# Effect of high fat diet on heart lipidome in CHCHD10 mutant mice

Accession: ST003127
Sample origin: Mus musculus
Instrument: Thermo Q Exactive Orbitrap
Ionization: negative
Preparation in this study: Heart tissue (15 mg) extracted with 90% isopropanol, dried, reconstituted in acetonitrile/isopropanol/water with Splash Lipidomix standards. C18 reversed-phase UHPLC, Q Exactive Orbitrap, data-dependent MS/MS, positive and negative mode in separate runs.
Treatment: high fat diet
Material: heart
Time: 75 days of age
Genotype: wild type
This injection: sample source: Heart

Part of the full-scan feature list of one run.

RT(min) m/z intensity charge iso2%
13.79 949.5072 4.0e5 1 18
13.79 966.4967 1.8e5 1 27
13.79 1017.4949 1.4e5 1 20
13.79 745.5037 1.2e5 1 12
13.79 837.4901 1.0e5 1 -
13.79 854.4818 5.8e4 1 -
13.79 939.4798 5.2e4 1 50
13.81 834.5091 3.3e5 1 15
13.81 924.5774 3.1e5 1 19
13.81 992.5644 5.1e4 1 -
13.83 787.5240 6.3e4 - -
13.85 719.5357 3.6e5 1 13
13.87 927.5599 7.3e4 1 22
13.87 788.5246 6.4e4 1 -
13.87 722.4991 6.0e4 1 -
13.91 743.4906 6.0e4 1 -
13.93 907.5363 6.3e5 1 19
13.93 916.5328 2.8e5 1 20
13.93 984.5209 1.0e5 1 -
13.95 838.5196 6.4e4 - -
14.01 907.4957 6.1e4 1 -
14.03 760.4937 2.3e5 1 16
14.03 839.5071 2.0e5 1 11
14.03 856.4969 9.9e4 1 -
14.05 877.5424 8.0e4 1 15
14.09 828.4818 8.8e4 1 29
14.11 1000.5049 1.1e5 1 45
14.11 723.4617 9.0e4 1 -
14.11 588.4674 6.3e4 1 -
14.11 830.5323 5.4e4 1 -
14.13 1027.5248 2.3e5 1 -
14.13 1078.5234 2.1e5 - -
14.13 976.5299 1.4e5 1 -
14.13 813.5387 1.3e5 - -
14.13 762.5411 9.5e4 1 -
14.13 1095.5124 9.2e4 1 -
14.13 1140.4929 9.0e4 - -
14.13 1094.4947 7.6e4 - -
14.13 1089.4923 7.4e4 - -
14.13 935.5221 5.9e4 - -
14.13 1043.4984 5.8e4 - -
14.13 1044.5147 5.7e4 1 -
14.15 932.5207 2.5e5 1 -
14.15 945.5569 1.7e5 - -
14.15 1073.5079 1.0e5 1 -
14.15 995.5242 7.0e4 - -
14.17 959.5366 6.0e5 1 -
14.17 798.5292 3.8e5 1 17
14.17 1006.5260 9.8e4 - -
14.17 1133.4748 6.0e4 1 -
14.17 1575.1087 5.9e4 1 -
14.17 685.5275 5.2e4 - -
14.19 1004.5189 4.8e5 - -
14.19 926.5319 4.5e5 1 17
14.19 958.5224 4.3e5 - -
14.19 1022.4901 1.8e5 - -
14.19 988.5391 1.6e5 - -
14.19 786.5067 1.3e5 1 -
14.19 1024.4886 9.9e4 - -
14.19 918.5871 9.6e4 1 -
14.19 235.9255 7.6e4 - -
14.19 868.5355 7.5e4 - -
14.19 1091.4790 6.8e4 - -
14.19 218.5199 6.4e4 - -
14.19 473.2819 6.4e4 - -
14.19 782.5336 5.6e4 - -
14.21 873.8943 7.5e4 - -
14.23 218.6425 2.1e5 - -
14.23 218.8935 9.2e4 - -
14.23 690.0047 7.7e4 - -
14.25 814.5374 6.1e5 1 18
14.25 1020.4935 1.1e5 - -
14.25 1015.6400 1.0e5 1 -
14.25 894.5606 9.5e4 - -
14.25 309.1706 7.6e4 - -
14.27 866.5316 4.9e5 1 -
14.27 1005.5229 2.5e5 - -
14.27 989.5407 9.7e4 1 -
14.27 873.8770 7.9e4 - -
14.27 1065.4863 6.9e4 2 -
14.29 1079.5324 1.6e5 1 -
14.29 249.9781 1.2e5 - -
14.29 650.9493 7.0e4 - -
14.29 749.5442 6.9e4 - -
14.29 748.5129 6.7e4 - -
14.29 1002.5068 5.8e4 - -
14.29 1056.5287 5.5e4 - -
14.31 734.4765 3.6e5 - -
14.31 1072.5041 2.2e5 - -
14.31 1026.5081 1.7e5 - -
14.31 994.5221 1.5e5 - -
14.31 1023.4918 1.4e5 - -
14.31 949.5058 1.0e5 - -
14.31 294.1789 8.0e4 - -
14.33 961.5446 1.1e5 - -
14.33 854.4975 8.0e4 1 -
14.33 977.5313 7.1e4 - -
14.33 221.1544 6.6e4 - -
14.33 1088.4788 6.1e4 - -
14.35 934.5206 1.3e5 - -
14.35 1062.5001 9.8e4 - -
14.35 1146.5084 5.0e4 - -
14.37 735.4791 1.6e5 - -
14.37 1090.4790 8.8e4 - -
14.38 975.5165 5.2e4 - -
14.40 1061.4913 1.3e5 - -
14.40 1055.4607 6.3e4 1 -
14.42 942.4963 3.5e5 1 22
14.42 987.4782 1.2e5 1 -
14.42 915.4783 1.2e5 1 39
14.44 993.4939 2.9e5 1 16
14.44 977.4757 6.4e4 - -
14.44 816.5183 5.1e4 - -
14.46 793.5026 4.9e5 1 -
14.46 763.5099 1.6e5 1 -
14.46 1010.4815 1.0e5 1 -
14.46 879.4995 9.2e4 1 -
14.46 1027.4730 6.0e4 - -
14.46 946.4843 5.5e4 1 -
14.48 736.4934 1.3e5 1 -
14.48 745.5043 7.5e4 - -
14.48 1165.7206 5.7e4 1 -
14.48 1213.7426 5.7e4 1 -
14.50 970.5188 9.6e4 1 -
14.50 895.4850 7.6e4 - -
14.50 299.9187 5.3e4 - -
14.52 762.5042 4.0e5 - -
14.52 1013.4930 2.1e5 1 -
14.52 878.4969 1.5e5 - -
14.52 1009.4753 9.1e4 - -
14.52 1103.4701 6.6e4 - -
14.52 839.5202 5.2e4 - -
14.52 602.8920 5.1e4 - -
14.54 967.4958 1.4e5 - -
14.54 1003.4950 1.1e5 - -
14.54 1081.4807 1.1e5 1 -
14.54 804.5187 9.1e4 1 -
14.54 248.9218 6.7e4 - -
14.54 1051.4461 5.3e4 - -
14.56 968.5121 5.9e5 1 -
14.56 768.4977 2.2e5 1 17
14.56 1036.4978 1.6e5 1 -
14.56 1087.4958 1.4e5 1 -
14.56 983.4605 1.0e5 - -
14.56 220.8859 8.4e4 - -
14.56 1024.4628 7.0e4 1 71
14.56 985.4569 6.7e4 1 -
14.56 838.5173 5.9e4 - -
14.58 1019.5097 5.1e5 1 22
14.58 821.5347 2.7e5 1 19
14.58 941.4901 1.9e5 - -
14.58 1271.7484 1.8e5 1 33
14.58 1035.4834 1.1e5 - -
14.58 845.4709 9.5e4 1 -
14.58 1104.4843 8.7e4 1 -
14.58 981.5063 7.8e4 1 -
14.58 892.5325 7.4e4 - -
14.58 1155.4837 6.1e4 - -
14.58 982.4533 5.1e4 - -
14.60 828.4808 2.7e5 1 22
14.60 916.5326 1.9e5 1 -
14.60 1197.7489 1.7e5 1 29
14.60 842.5146 1.2e5 1 -
14.60 1050.4389 8.2e4 - -
14.60 896.4660 7.1e4 1 -
14.60 836.5255 7.1e4 - -
14.60 819.5187 5.1e4 - -
14.62 924.5770 2.6e5 1 28
14.62 806.5343 1.5e5 1 -
14.62 893.5366 7.2e4 - -
14.66 909.5523 5.8e5 1 18
14.66 791.5170 7.1e4 - -
14.66 984.5329 6.3e4 - -
14.68 446.3767 1.5e5 1 -
14.68 797.5353 1.4e5 - -
14.72 903.5601 6.3e4 1 -
14.74 853.5347 7.5e4 1 -
14.76 782.4990 3.1e5 1 14
14.76 891.4798 5.6e4 1 37
14.76 1004.1883 5.6e4 1 32
14.78 918.4971 2.0e5 1 22
14.78 986.4816 7.0e4 1 31
14.78 963.4768 6.5e4 - -
14.80 901.5078 5.5e5 1 11
14.80 969.4928 1.6e5 1 -
14.80 904.5327 1.4e5 1 -
14.80 748.5144 1.0e5 1 -
14.80 693.4716 9.2e4 1 -
14.80 917.5689 7.3e4 - -
14.80 917.4843 6.3e4 - -
14.81 907.5354 8.4e4 - -
14.83 968.5639 1.3e5 1 -
14.83 1066.4796 6.5e4 1 -
14.83 965.5259 5.3e4 1 -
14.85 832.5513 1.1e5 - -
14.85 1566.9639 9.6e4 - -
14.87 986.5355 6.8e5 1 22
14.87 935.5371 5.1e5 1 18
14.87 934.5227 3.0e5 - -
14.87 902.5305 2.8e5 1 -
14.87 908.5187 2.3e5 - -
14.87 1003.5244 1.7e5 1 41
14.87 1002.5102 1.6e5 - -
14.87 212.6430 1.3e5 - -
14.87 970.5197 1.1e5 - -
14.87 1038.5019 8.4e4 1 -
14.87 1071.5104 8.3e4 - -
14.87 1037.4910 7.2e4 - -
14.87 1116.4935 7.2e4 - -
14.87 991.6401 7.2e4 1 -
14.87 1070.4957 5.8e4 - -
14.89 1054.5237 1.6e5 1 -
14.89 998.4899 1.1e5 1 46
14.89 976.5046 8.7e4 1 -
14.89 1065.4908 7.2e4 - -
14.91 980.5185 3.1e5 1 20
14.91 790.5399 2.8e5 1 20
14.91 1048.5056 1.3e5 1 28
14.91 964.5408 1.0e5 - -
14.93 695.4657 1.1e5 - -
14.93 989.4923 8.0e4 - -
14.93 850.4516 7.1e4 - -
14.93 996.4962 6.3e4 - -
14.93 943.4958 5.1e4 - -
14.95 927.5226 5.4e5 1 16
14.95 995.5069 1.3e5 - -
14.95 720.4907 8.6e4 - -
14.95 910.5161 8.0e4 - -
14.97 944.5103 1.1e5 1 -
14.97 830.4959 7.0e4 - -
14.97 807.5031 6.5e4 - -
14.99 893.5681 2.3e5 1 -
14.99 895.5343 1.6e5 1 -
14.99 696.4693 5.9e4 - -
15.01 862.5627 4.1e5 1 37
15.01 719.4878 1.6e5 - -
15.01 710.4778 6.7e4 - -
15.01 961.5516 6.6e4 - -
15.01 1166.9909 5.3e4 - -
15.01 930.5482 5.1e4 - -
15.03 1592.0682 3.7e5 1 51
15.03 944.5628 3.6e5 1 21
15.03 808.5502 1.7e5 1 -
15.03 1012.5512 1.0e5 1 -
15.03 787.5724 9.7e4 - -
15.03 828.5770 5.3e4 - -
15.05 786.4479 1.4e5 - -
15.05 866.5477 1.2e5 - -
15.05 934.4391 1.2e5 - -
15.05 900.4895 9.0e4 - -
15.05 299.2588 5.6e4 - -
15.07 849.5046 2.9e5 - -
15.07 933.4522 6.3e4 - -
15.09 973.4420 1.2e5 1 46
15.09 803.5543 7.1e4 - -
15.09 1567.0559 5.8e4 - -
15.11 526.4477 5.0e5 - -
15.11 543.4380 4.1e5 1 14
15.11 870.4697 3.1e5 - -
15.11 1596.0020 2.9e5 1 38
15.11 984.4546 1.8e5 - -
15.11 868.5340 1.4e5 1 -
15.11 931.4371 1.1e5 1 -
15.11 787.4509 1.1e5 - -
15.11 1542.0546 9.0e4 1 66
15.11 837.4913 8.9e4 - -
15.11 912.4536 8.4e4 1 -
15.11 973.5927 8.4e4 1 -
15.11 594.4346 7.1e4 - -
15.11 602.8919 5.8e4 - -
15.11 1002.4276 5.5e4 1 -
15.11 309.1707 5.5e4 - -
15.11 787.0897 5.3e4 - -
15.11 977.4363 5.0e4 - -
15.12 916.4661 3.6e5 1 21
15.12 884.4846 3.2e5 1 21
15.12 844.4668 3.0e5 1 45
15.12 527.4521 2.8e5 - -
15.12 990.4692 2.2e5 1 -
15.12 906.4663 1.4e5 1 -
15.12 938.4570 1.3e5 - -
15.12 812.4852 1.1e5 - -
15.12 236.1052 8.7e4 - -
15.12 1052.4410 8.7e4 1 -
15.12 1045.4224 8.4e4 1 -
15.12 473.2823 7.6e4 - -
15.12 935.4414 7.5e4 1 -
15.12 1475.0614 7.3e4 1 -
15.12 340.2027 6.0e4 - -
15.14 764.5246 1.9e5 1 -
15.14 765.5768 1.8e5 1 -
15.14 516.4186 1.3e5 1 44
15.14 892.5311 9.5e4 - -
15.14 778.5032 8.4e4 - -
15.14 650.9492 8.0e4 - -
15.16 832.5140 3.1e5 - -
15.16 939.4726 1.9e5 1 15
15.16 985.4568 9.8e4 - -
15.16 1007.4583 7.4e4 1 -
15.16 887.4606 7.3e4 1 34
15.16 797.5254 7.1e4 1 -
15.16 759.5028 6.4e4 - -
15.16 956.4622 6.2e4 - -
15.16 756.4979 6.1e4 1 -
15.16 1058.4574 6.0e4 1 -
15.16 936.5253 5.0e4 - -
15.18 894.5894 1.2e5 1 33
15.18 750.5401 8.2e4 1 -
15.18 1001.4394 5.7e4 - -
15.20 854.5852 5.4e4 - -
15.22 795.5185 4.1e5 1 -
15.22 758.4979 1.4e5 - -
15.22 863.5059 5.4e4 - -
15.24 804.4809 1.2e5 1 -
15.26 901.5797 2.4e5 1 -
15.26 1568.0678 1.2e5 1 61
15.30 1041.4920 5.4e4 - -
15.32 962.5354 5.9e5 1 55
15.32 900.5766 4.0e5 - -
15.32 911.5374 3.4e5 1 -
15.32 776.5245 1.0e5 1 -
15.32 1031.5328 1.0e5 1 -
15.32 901.5090 8.1e4 1 -
15.32 1047.5110 7.9e4 - -
15.32 812.5240 7.0e4 1 -
15.32 782.5350 6.2e4 1 -
15.32 975.4933 6.2e4 - -
15.32 870.5851 5.9e4 1 -
15.34 816.5326 5.2e5 1 52
15.34 910.5204 2.0e5 - -
15.34 823.5502 1.5e5 - -
15.34 820.5121 1.5e5 - -
15.34 978.5081 1.0e5 - -
15.34 828.4970 8.3e4 - -
15.34 952.5100 7.8e4 1 85
15.34 1025.5107 7.3e4 - -
15.34 973.5003 6.7e4 - -
15.34 976.4921 6.5e4 - -
15.34 1092.4932 6.3e4 - -
15.34 1014.5020 6.2e4 - -
15.36 858.5651 5.3e5 1 -
15.36 878.5318 2.7e5 1 -
15.36 956.5183 2.7e5 1 74
15.36 766.5385 2.4e5 1 20
15.36 979.5244 1.6e5 1 67
15.36 1026.5098 1.0e5 1 -
15.36 946.5217 9.3e4 1 79
15.36 969.4917 8.1e4 1 96
15.36 1013.4946 6.1e4 - -
15.36 804.5188 5.1e4 - -
15.38 784.5139 2.8e5 1 -
15.38 1030.5237 1.6e5 - -
15.38 914.5444 1.6e5 1 -
15.38 828.6455 1.4e5 - -
15.38 974.4910 1.3e5 - -
15.38 206.6426 8.0e4 - -
15.38 967.6400 7.6e4 - -
15.38 940.5389 7.4e4 1 -
15.38 206.8929 6.6e4 2 -
15.38 835.5698 6.2e4 - -
15.38 1042.4826 5.4e4 1 -
15.38 1048.5058 5.3e4 1 -
15.40 886.5156 1.5e5 1 31
15.40 1024.5059 1.2e5 - -
15.40 828.6284 9.9e4 - -
15.40 207.1434 6.5e4 - -
15.40 297.2433 6.0e4 - -
15.40 929.5274 5.1e4 - -
15.42 828.4810 2.1e5 - -
15.42 1165.9883 1.4e5 - -
15.42 779.4874 5.1e4 - -
15.44 812.5476 4.7e5 1 17
15.44 913.5409 3.6e5 - -
15.44 790.5398 2.1e5 1 -
15.44 880.5350 8.1e4 - -
15.44 774.5053 6.1e4 1 -
15.46 869.5356 5.5e4 - -
15.47 926.5920 2.3e5 1 25
15.47 1527.0629 2.1e5 1 48
15.47 686.4768 8.4e4 1 -
15.47 949.5205 5.0e4 - -
15.49 881.4782 4.2e5 - -
15.49 829.4640 1.4e5 - -
15.49 843.4788 1.4e5 - -
15.49 1575.0706 1.3e5 1 75
15.49 836.5222 1.2e5 1 -
15.49 909.5510 1.1e5 - -
15.49 805.4609 6.9e4 - -
15.49 897.4552 6.6e4 - -
15.49 912.4082 5.4e4 - -
15.51 1492.0117 2.7e5 1 43
15.51 844.4218 1.2e5 1 -
15.51 960.5355 6.6e4 - -
15.53 875.4607 1.8e5 1 -
15.53 886.4320 9.4e4 1 49
15.53 865.4615 9.1e4 1 -
15.55 882.4814 2.1e5 1 11
15.55 1513.9932 1.4e5 1 36
15.55 949.4655 1.3e5 1 -
15.55 898.4662 1.2e5 - -
